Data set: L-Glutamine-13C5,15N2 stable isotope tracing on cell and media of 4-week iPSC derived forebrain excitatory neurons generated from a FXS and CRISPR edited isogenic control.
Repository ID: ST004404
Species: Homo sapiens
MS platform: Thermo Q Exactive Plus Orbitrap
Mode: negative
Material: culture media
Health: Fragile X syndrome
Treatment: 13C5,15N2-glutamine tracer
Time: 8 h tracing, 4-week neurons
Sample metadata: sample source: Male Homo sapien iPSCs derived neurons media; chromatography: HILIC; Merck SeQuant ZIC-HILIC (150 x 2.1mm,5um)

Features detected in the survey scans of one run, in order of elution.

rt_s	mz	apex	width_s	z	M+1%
503	194.056	1.2e5	6	-	-
503	96.044	1.1e5	6	-	-
503	234.100	1.1e5	7	-	-
503	222.078	1.1e5	14	-	-
503	239.069	1.0e5	9	-	-
504	241.084	1.7e5	23	-	-
505	173.046	5.2e5	21	-	-
505	135.055	4.2e5	44	-	-
505	205.073	2.9e5	21	-	-
505	150.058	2.8e5	10	-	-
505	94.040	1.9e5	18	-	-
505	212.057	1.7e5	21	-	-
505	118.004	1.6e5	14	-	-
505	215.093	1.6e5	8	-	-
505	97.003	1.5e5	17	-	-
505	168.027	1.5e5	24	-	-
505	126.030	1.4e5	18	-	-
505	246.100	1.4e5	8	-	-
505	134.056	1.3e5	6	-	-
505	227.068	1.0e5	11	-	-
506	307.074	7.0e5	30	-	-
506	174.023	6.0e5	6	-	-
506	309.087	5.5e5	30	-	-
506	312.090	4.8e5	27	-	-
506	174.065	3.5e5	11	-	-
506	84.008	3.1e5	208	-	-
506	243.100	2.3e5	14	-	-
506	310.084	2.1e5	28	-	-
506	232.084	1.7e5	15	-	-
506	328.059	1.5e5	31	-	-
506	272.089	1.3e5	11	1	9
506	146.024	1.2e5	127	-	-
506	226.110	1.1e5	6	-	-
506	249.089	1.1e5	13	-	-
506	270.111	1.0e5	6	-	-
508	129.038	7.7e5	16	-	-
508	115.075	5.6e5	66	-	-
508	153.029	1.4e5	11	-	-
508	215.010	1.2e5	17	-	-
508	132.049	1.1e5	14	-	-
